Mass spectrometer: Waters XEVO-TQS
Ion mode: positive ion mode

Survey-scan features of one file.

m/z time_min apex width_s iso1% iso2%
279.425 8.28 3.7e7 43 - -
628.873 8.28 3.2e7 27 - -
627.849 8.28 3.2e7 27 - -
628.937 8.28 3.0e7 29 - -
363.368 8.31 8.5e7 82 - -
363.432 8.31 7.4e7 61 - -
655.634 8.31 7.2e7 96 - -
363.496 8.31 5.8e7 57 - -
363.560 8.31 4.7e7 45 - -
654.353 8.31 4.2e7 86 - -
761.393 8.31 3.8e7 59 - -
717.349 8.31 3.3e7 31 - -
804.926 8.34 5.0e7 98 - -
805.374 8.38 4.3e7 98 - -
787.961 8.41 6.8e7 14 - -
573.559 8.41 3.9e7 37 - -
657.682 8.45 8.3e7 86 - -
657.747 8.45 7.4e7 88 - -
657.874 8.45 7.1e7 88 - -
655.762 8.45 6.5e7 96 - -
743.916 8.45 6.1e7 16 - -
657.939 8.45 6.0e7 94 - -
658.003 8.45 5.7e7 55 - -
658.067 8.45 5.5e7 88 - -
658.195 8.45 5.1e7 53 - -
658.643 8.45 5.0e7 90 - -
658.131 8.45 4.9e7 55 - -
658.515 8.45 4.8e7 92 - -
499.422 8.45 3.9e7 55 - -
717.413 8.45 3.1e7 37 - -
612.484 8.48 8.5e7 29 - -
612.228 8.48 8.3e7 35 - -
612.164 8.48 8.3e7 31 - -
568.310 8.48 8.2e7 12 - -
657.811 8.48 6.8e7 92 - -
279.297 8.48 4.9e7 63 - -
658.323 8.48 4.3e7 57 - -
573.495 8.48 4.3e7 51 - -
573.688 8.48 4.0e7 24 - -
658.259 8.48 4.0e7 57 - -
573.623 8.48 4.0e7 35 - -
551.216 8.48 3.8e7 29 - -
573.239 8.48 3.8e7 22 - -
551.728 8.48 3.7e7 35 - -
573.111 8.48 3.5e7 10 - -
499.166 8.48 3.1e7 14 - -
573.303 8.51 4.5e7 33 - -
805.438 8.51 4.0e7 61 - -
499.294 8.51 3.8e7 41 - -
572.983 8.51 3.5e7 12 - -
543.405 8.51 3.5e7 16 - -
541.164 8.55 4.3e7 8 - -
573.367 8.55 4.3e7 53 - -
541.293 8.55 4.1e7 8 - -
540.908 8.55 3.6e7 10 - -
662.868 8.58 7.4e7 8 - -
663.700 8.58 7.4e7 8 - -
663.828 8.58 7.4e7 8 - -
663.892 8.58 6.8e7 8 - -
664.020 8.58 6.7e7 8 - -
805.566 8.58 3.4e7 47 - -
543.469 8.58 3.2e7 16 - -
573.815 8.58 3.1e7 29 - -
521.318 8.62 4.2e7 51 - -
521.574 8.62 4.1e7 31 - -
521.253 8.62 4.0e7 84 - -
499.230 8.62 3.6e7 35 - -
671.831 8.62 3.4e7 45 - -
849.546 8.62 3.3e7 47 - -
521.125 8.62 3.2e7 8 - -
658.387 8.65 4.2e7 86 - -
521.445 8.65 4.1e7 49 - -
521.381 8.65 3.9e7 51 - -
672.983 8.65 3.6e7 55 - -
658.579 8.68 4.6e7 92 - -
499.550 8.68 3.7e7 33 - -
521.638 8.68 3.7e7 12 - -
804.990 8.72 5.0e7 98 - -
658.451 8.72 4.6e7 92 - -
499.358 8.72 4.1e7 57 - -
499.486 8.72 3.8e7 49 - -
658.835 8.75 7.0e7 84 - -
655.698 8.75 6.4e7 98 - -
658.771 8.75 5.5e7 86 - -
658.707 8.75 5.0e7 90 - -
610.051 8.79 7.4e7 16 - -
610.180 8.79 7.4e7 14 - -
609.859 8.79 7.4e7 16 - -
610.115 8.79 7.2e7 14 - -
610.243 8.79 7.1e7 14 - -
609.987 8.79 7.1e7 16 - -
609.923 8.79 6.8e7 14 - -
609.795 8.79 6.6e7 16 - -
610.307 8.79 6.3e7 14 - -
609.731 8.79 6.0e7 14 - -
610.436 8.79 5.5e7 14 - -
551.344 8.79 5.1e7 75 - -
611.780 8.79 4.7e7 14 - -
551.600 8.79 4.5e7 63 - -
551.984 8.89 8.5e7 24 - -
551.920 8.89 7.2e7 39 - -
551.856 8.89 5.6e7 31 - -
849.098 8.92 5.1e7 94 - -
848.906 8.92 5.1e7 98 - -
848.842 8.92 5.0e7 96 - -
849.482 8.92 4.0e7 47 - -
537.707 8.96 8.1e7 8 - -
537.771 8.96 8.1e7 8 - -
847.946 8.96 5.0e7 98 - -
759.857 8.96 4.6e7 96 - -
761.265 8.96 4.5e7 98 - -
761.329 8.96 4.3e7 88 - -
116.199 8.99 5.5e7 33 - -
551.408 8.99 5.0e7 61 - -
116.263 8.99 4.5e7 31 - -
847.882 8.99 4.3e7 90 - -
820.546 8.99 4.2e7 22 - -
744.044 8.99 3.9e7 27 - -
805.502 8.99 3.7e7 20 - -
776.438 8.99 3.6e7 20 - -
820.610 8.99 3.6e7 22 - -
573.495 8.99 3.2e7 18 - -
665.365 9.02 8.3e7 8 - -
665.237 9.02 8.2e7 8 - -
665.429 9.02 7.2e7 8 - -
732.137 9.02 5.8e7 14 - -
732.009 9.02 5.6e7 14 - -
732.265 9.02 5.6e7 14 - -
731.945 9.02 5.6e7 10 - -
732.073 9.02 5.6e7 14 - -
116.006 9.02 5.5e7 33 - -
732.201 9.02 5.5e7 14 - -
732.393 9.02 5.3e7 16 - -
732.329 9.02 5.3e7 18 - -
731.881 9.02 5.3e7 12 - -
115.878 9.02 5.1e7 18 - -
116.070 9.02 5.1e7 39 - -
732.457 9.02 5.0e7 12 - -
115.942 9.02 5.0e7 39 - -
116.135 9.02 5.0e7 33 - -
732.521 9.02 4.7e7 8 - -
115.750 9.02 4.7e7 18 - -
551.280 9.02 4.6e7 73 - -
115.814 9.02 4.6e7 18 - -
732.585 9.02 4.2e7 14 - -
521.318 9.02 4.0e7 18 - -
551.664 9.02 3.9e7 18 - -
761.393 9.02 3.9e7 22 - -
672.919 9.02 3.8e7 20 - -
521.445 9.02 3.8e7 22 - -
776.374 9.02 3.8e7 22 - -
820.034 9.02 3.6e7 22 - -
805.118 9.06 4.6e7 96 - -
671.895 9.06 4.2e7 22 - -
658.003 9.06 4.0e7 24 - -
551.216 9.06 3.8e7 10 - -
700.832 9.06 3.6e7 20 - -
776.502 9.06 3.6e7 16 - -
776.246 9.06 3.4e7 16 - -
612.356 9.06 3.3e7 18 - -
803.902 9.09 5.2e7 98 - -
848.970 9.09 5.0e7 94 - -
849.162 9.09 4.7e7 92 - -
805.246 9.09 4.7e7 98 - -
69.064 9.09 4.6e7 45 - -
849.418 9.09 4.4e7 24 - -
717.349 9.09 4.1e7 22 - -
521.510 9.09 4.0e7 20 - -
759.793 9.09 3.6e7 20 - -
788.601 9.09 3.6e7 22 - -
551.728 9.09 3.6e7 20 - -
849.546 9.09 3.5e7 22 - -
776.118 9.09 3.4e7 18 - -
672.983 9.09 3.4e7 16 - -
612.228 9.09 3.2e7 14 - -
805.182 9.13 4.9e7 96 - -
849.290 9.13 4.5e7 88 - -
717.220 9.13 4.4e7 20 - -
68.872 9.13 4.4e7 22 - -
849.354 9.13 4.2e7 90 - -
69.256 9.13 4.1e7 22 - -
499.486 9.13 3.8e7 20 - -
116.327 9.13 3.8e7 14 - -
776.310 9.13 3.8e7 20 - -
832.390 9.13 3.8e7 22 - -
717.285 9.13 3.7e7 20 - -
832.454 9.13 3.7e7 18 - -
832.582 9.13 3.4e7 12 - -
658.195 9.13 3.2e7 12 - -
805.566 9.13 3.2e7 12 - -
68.936 9.16 5.4e7 22 - -
69.000 9.16 5.1e7 24 - -
69.192 9.16 4.9e7 24 - -
805.310 9.16 4.7e7 96 - -
69.128 9.16 4.5e7 39 - -
68.808 9.16 4.2e7 22 - -
717.156 9.16 4.2e7 90 - -
805.438 9.16 4.0e7 22 - -
803.838 9.16 3.9e7 20 - -
68.680 9.16 3.7e7 12 - -
